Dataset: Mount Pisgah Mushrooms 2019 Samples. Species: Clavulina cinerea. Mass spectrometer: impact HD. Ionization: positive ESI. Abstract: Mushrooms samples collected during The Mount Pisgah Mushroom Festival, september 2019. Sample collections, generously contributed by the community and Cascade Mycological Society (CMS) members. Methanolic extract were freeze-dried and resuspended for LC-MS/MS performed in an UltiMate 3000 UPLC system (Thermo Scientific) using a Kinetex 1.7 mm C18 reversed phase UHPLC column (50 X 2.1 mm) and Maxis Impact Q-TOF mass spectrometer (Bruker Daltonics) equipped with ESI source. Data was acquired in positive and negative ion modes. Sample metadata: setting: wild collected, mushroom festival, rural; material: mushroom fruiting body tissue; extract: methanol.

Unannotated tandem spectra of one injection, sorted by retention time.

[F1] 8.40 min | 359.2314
• 359.2318 = 999
• 184.9605 = 106
• 90.9479 = 68
• 105.0439 = 65
• 164.0084 = 51
• 192.9862 = 50

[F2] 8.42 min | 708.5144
• 551.3275 = 999
• 607.3892 = 930
• 663.4542 = 919
• 495.2634 = 866
• 608.3921 = 571
• 664.4570 = 435
• 552.3317 = 394
• 496.2649 = 284
• 439.2002 = 163
• 665.4566 = 126
• 609.3941 = 96
• 553.3312 = 95
• 176.0470 = 81
• 440.2039 = 61
• 708.5225 = 57
• 192.9884 = 39
• 383.1325 = 32
• 497.2618 = 31
• 608.3066 = 31
• 184.9634 = 30
• 705.5069 = 28
• 437.1826 = 24
• 226.9376 = 22
• 498.2732 = 21
• 184.8707 = 20
• 160.0145 = 19
• 133.9930 = 17
• 209.0614 = 16

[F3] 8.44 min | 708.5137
• 551.3273 = 999
• 607.3904 = 927
• 495.2633 = 796
• 663.4542 = 748
• 608.3955 = 412
• 664.4576 = 398
• 552.3291 = 388
• 496.2680 = 285
• 439.1992 = 182
• 609.3962 = 98
• 665.4554 = 97
• 553.3323 = 83
• 162.0310 = 46
• 497.2675 = 39
• 440.2050 = 34
• 184.9611 = 30
• 441.2145 = 24
• 176.0480 = 22
• 437.1869 = 22
• 383.1337 = 17
• 610.3929 = 16
• 705.4127 = 16
• 177.0548 = 15
• 164.0085 = 15
• 195.0833 = 14
• 133.9957 = 14
• 705.5194 = 13
• 664.5538 = 13
• 663.3813 = 13
• 233.0443 = 12
• 243.9235 = 12
• 192.9827 = 12
• 706.5435 = 12

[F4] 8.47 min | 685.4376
• 685.4370 = 999
• 683.4353 = 24

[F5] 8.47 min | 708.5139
• 551.3284 = 999
• 607.3917 = 999
• 495.2634 = 798
• 663.4541 = 798
• 608.3947 = 518
• 664.4569 = 457
• 552.3319 = 418
• 496.2660 = 261
• 439.1986 = 166
• 665.4619 = 81
• 553.3318 = 79
• 609.3970 = 77
• 440.2036 = 49
• 497.2698 = 40
• 708.5129 = 34
• 176.0448 = 27
• 554.3384 = 18
• 666.4651 = 13
• 383.1316 = 12
• 610.4030 = 12
• 705.4725 = 12

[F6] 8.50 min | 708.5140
• 551.3273 = 999
• 607.3901 = 881
• 495.2631 = 732
• 663.4540 = 698
• 608.3946 = 381
• 552.3309 = 370
• 664.4590 = 357
• 496.2672 = 256
• 439.1978 = 139
• 665.4598 = 93
• 553.3347 = 72
• 609.3956 = 64
• 497.2696 = 43
• 440.2003 = 42
• 383.1347 = 25
• 708.5132 = 23
• 666.4656 = 19
• 176.0459 = 15
• 610.3983 = 13
• 363.1636 = 11

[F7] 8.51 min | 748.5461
• 86.0678 = 999
• 607.3879 = 237
• 551.3276 = 236
• 663.4518 = 190
• 495.2622 = 110
• 552.3367 = 101
• 608.3939 = 83
• 734.5906 = 77
• 685.4371 = 77
• 176.0478 = 69
• 162.0332 = 63
• 133.9970 = 60
• 496.2708 = 57
• 88.0872 = 57
• 439.1906 = 50
• 90.0642 = 48
• 83.0308 = 44
• 341.2008 = 44
• 686.4229 = 42
• 64.9466 = 37
• 123.0166 = 37
• 253.1253 = 36
• 281.0027 = 36

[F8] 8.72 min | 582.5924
• 282.2678 = 999
• 299.2936 = 453
• 283.2699 = 211
• 537.5335 = 206
• 281.2824 = 199
• 300.2980 = 97
• 538.5359 = 87
• 176.0471 = 73
• 184.9632 = 28
• 373.1657 = 24
• 324.0260 = 23
• 310.3088 = 22
• 579.3647 = 21
• 133.9942 = 20
• 519.5316 = 19
• 175.0195 = 18
• 161.9929 = 17
• 245.0277 = 17
• 437.1953 = 17
• 295.9940 = 16

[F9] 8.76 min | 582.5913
• 282.2677 = 999
• 299.2936 = 394
• 281.2822 = 368
• 537.5353 = 245
• 283.2710 = 216
• 176.0462 = 193
• 538.5393 = 78
• 162.0289 = 75
• 210.0277 = 72
• 242.9261 = 71
• 133.9949 = 67
• 237.0956 = 62
• 184.9572 = 55
• 365.1971 = 46
• 160.0181 = 44
• 192.9914 = 40
• 291.1419 = 40
• 346.9668 = 39

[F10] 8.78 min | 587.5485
• 587.5474 = 999
• 176.0473 = 107
• 162.0315 = 57
• 585.5345 = 42
• 192.9900 = 39
• 184.9589 = 31
• 158.9443 = 29
• 437.1912 = 28
• 283.2729 = 25
• 156.9652 = 25
• 260.0836 = 25

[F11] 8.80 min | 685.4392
• 685.4373 = 999
• 683.4373 = 685
• 615.4931 = 126
• 176.0458 = 108
• 162.0298 = 90
• 184.9617 = 89
• 616.5048 = 72
• 192.9891 = 65
• 683.5465 = 48
• 350.9825 = 39
• 133.9963 = 38
• 437.1871 = 37
• 160.0130 = 36
• 193.0684 = 31
• 313.0483 = 31

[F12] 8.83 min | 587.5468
• 587.5472 = 999
• 184.9604 = 110
• 176.0454 = 96
• 585.5264 = 36
• 296.0001 = 34
• 162.0290 = 29
• 226.9296 = 27
• 346.9630 = 27
• 324.0345 = 25
• 176.0124 = 25
• 181.0646 = 24
• 585.4185 = 21
• 123.0192 = 21

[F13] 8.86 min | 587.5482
• 587.5458 = 999
• 176.0470 = 125
• 184.9621 = 92
• 133.9968 = 74
• 585.5341 = 63
• 459.3245 = 44
• 346.9663 = 40
• 585.3262 = 37
• 158.9429 = 34
• 325.0206 = 33
• 252.9538 = 31
• 200.9639 = 31
• 282.2882 = 30
• 585.2676 = 29
• 176.0112 = 28
• 221.1043 = 25
• 585.4288 = 24

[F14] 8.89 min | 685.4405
• 685.4349 = 999
• 683.4357 = 533
• 176.0462 = 91
• 184.9647 = 54
• 216.9060 = 51
• 133.9962 = 39
• 683.5493 = 37
• 683.3300 = 30
• 162.0330 = 29
• 338.0464 = 28

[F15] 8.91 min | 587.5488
• 587.5475 = 999
• 176.0482 = 93
• 184.9611 = 66
• 162.0294 = 65
• 585.2890 = 35
• 123.0197 = 29
• 227.9389 = 29
• 277.1296 = 27
• 460.2451 = 27
• 585.5273 = 26

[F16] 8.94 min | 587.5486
• 587.5487 = 999
• 176.0474 = 181
• 184.9607 = 111
• 133.9955 = 67
• 162.0285 = 65
• 224.9592 = 56
• 437.1891 = 49
• 226.9341 = 48
• 585.5425 = 46
• 218.0548 = 43
• 252.9566 = 40
• 585.3915 = 36
• 160.0126 = 34
• 459.3150 = 34
• 179.0085 = 30
• 519.2553 = 28

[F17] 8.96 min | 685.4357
• 685.4376 = 999
• 683.4377 = 691
• 176.0471 = 132
• 184.9595 = 73
• 176.0133 = 62
• 192.9919 = 46
• 346.9633 = 46
• 315.1182 = 44
• 242.9240 = 38
• 230.0193 = 37
• 341.2002 = 37

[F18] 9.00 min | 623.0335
• 623.0312 = 999
• 540.0062 = 938
• 477.9884 = 439
• 475.9889 = 262
• 558.0145 = 211
• 393.9621 = 188
• 455.9818 = 156
• 176.0441 = 140
• 413.9666 = 124
• 415.9676 = 109
• 162.0305 = 105
• 351.9516 = 103
• 331.9456 = 96
• 184.9631 = 82
• 541.0092 = 78
• 493.9979 = 70
• 289.9294 = 66
• 274.9193 = 59
• 620.4089 = 53
• 204.9616 = 53
• 290.9179 = 51
• 457.9755 = 51
• 395.9660 = 50
• 478.9855 = 50
• 252.9543 = 48
• 373.9613 = 46
• 559.0290 = 45
• 192.9888 = 41
• 342.2002 = 41
• 125.9671 = 41
• 226.9389 = 40
• 620.4516 = 40
• 333.9428 = 39
• 292.9105 = 39
• 391.9787 = 39
• 228.9559 = 38

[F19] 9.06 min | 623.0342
• 623.0319 = 999
• 540.0023 = 969
• 477.9841 = 285
• 455.9834 = 255
• 558.0159 = 221
• 393.9609 = 160
• 475.9854 = 140
• 413.9700 = 97
• 415.9646 = 84
• 351.9544 = 82
• 333.9390 = 67
• 478.9961 = 61
• 620.4417 = 57
• 621.4196 = 57
• 395.9572 = 53
• 329.9491 = 52
• 176.0501 = 51
• 291.9286 = 51
• 416.9557 = 47
• 162.0286 = 46
• 559.0176 = 46
• 192.9917 = 45
• 541.0063 = 44
• 289.9358 = 43
• 252.9512 = 43
• 184.8695 = 41
• 285.9444 = 40
• 353.9472 = 39

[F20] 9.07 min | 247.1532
• 124.0633 = 999
• 148.0663 = 153
• 165.0970 = 116
• 107.0360 = 97
• 125.0667 = 51

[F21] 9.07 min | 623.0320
• 623.0317 = 999
• 540.0042 = 715
• 558.0161 = 247
• 477.9843 = 242
• 475.9906 = 236
• 393.9664 = 154
• 413.9709 = 122
• 415.9670 = 118
• 331.9449 = 115
• 455.9875 = 108
• 541.0018 = 65
• 252.9528 = 49
• 621.4236 = 49
• 133.9962 = 47
• 176.0468 = 46
• 351.9518 = 46
• 476.9893 = 45
• 333.9391 = 43
• 620.4406 = 41
• 289.9322 = 41
• 352.9424 = 38
• 353.9511 = 38
• 416.9517 = 38
• 184.9590 = 37

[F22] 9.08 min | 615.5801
• 615.5810 = 999
• 176.0469 = 114
• 184.9600 = 55
• 613.3417 = 54
• 123.0178 = 33
• 341.1945 = 33
• 133.9967 = 32
• 158.9434 = 32
• 191.0145 = 27
• 197.0590 = 24
• 226.9318 = 23
• 134.9818 = 21
• 179.0118 = 21
• 162.0238 = 21
• 184.8708 = 20
• 218.9010 = 20

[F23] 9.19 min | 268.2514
• 226.2372 = 999
• 136.0388 = 145
• 268.2532 = 118
• 83.0582 = 96
• 186.2029 = 95
• 100.0857 = 65
• 151.1268 = 63
• 227.2363 = 61
• 86.0688 = 59
• 69.0392 = 58
• 97.0741 = 49

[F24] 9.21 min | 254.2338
• 212.2204 = 999
• 254.2342 = 190
• 83.0570 = 171
• 213.2226 = 166
• 81.0428 = 113
• 210.2057 = 102
• 128.1199 = 86
• 123.0931 = 69
• 95.0583 = 60
• 114.1071 = 58
• 184.9610 = 48

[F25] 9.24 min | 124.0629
• 124.0631 = 999
• 83.0319 = 437
• 107.0360 = 132
• 122.0595 = 97
• 106.0381 = 69
• 79.0265 = 61
• 84.0348 = 47
• 108.0491 = 44
• 66.0026 = 37
• 95.1240 = 36

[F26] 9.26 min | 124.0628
• 124.0629 = 999
• 83.0319 = 509
• 122.0698 = 100
• 107.0394 = 72
• 77.0085 = 65

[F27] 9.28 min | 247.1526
• 124.0632 = 999
• 148.0649 = 182
• 165.0931 = 117
• 107.0347 = 49
• 125.0660 = 41
• 83.0322 = 22
• 189.0979 = 19
• 163.0758 = 14
• 206.1206 = 10

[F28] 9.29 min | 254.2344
• 212.2208 = 999
• 254.2314 = 138
• 213.2273 = 110
• 95.0583 = 88
• 210.2041 = 86
• 83.0568 = 73
• 109.0766 = 62
• 111.0939 = 51
• 128.1192 = 46
• 158.0417 = 46

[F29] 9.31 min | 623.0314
• 623.0314 = 999
• 540.0032 = 881
• 477.9848 = 278
• 558.0130 = 221
• 393.9640 = 173
• 475.9893 = 134
• 455.9819 = 122
• 413.9712 = 108
• 415.9644 = 106
• 541.0055 = 86
• 331.9442 = 73
• 478.9848 = 56
• 289.9292 = 48
• 351.9507 = 47
• 457.9739 = 39
• 333.9412 = 39
• 125.9668 = 39
• 391.9690 = 36

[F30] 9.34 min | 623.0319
• 623.0327 = 999
• 540.0037 = 913
• 477.9843 = 385
• 558.0151 = 325
• 393.9660 = 222
• 455.9830 = 192
• 475.9893 = 173
• 413.9698 = 126
• 415.9675 = 124
• 331.9464 = 101
• 541.0093 = 100
• 351.9513 = 87
• 457.9759 = 77
• 289.9325 = 68
• 353.9460 = 49
• 373.9559 = 46
• 333.9396 = 45
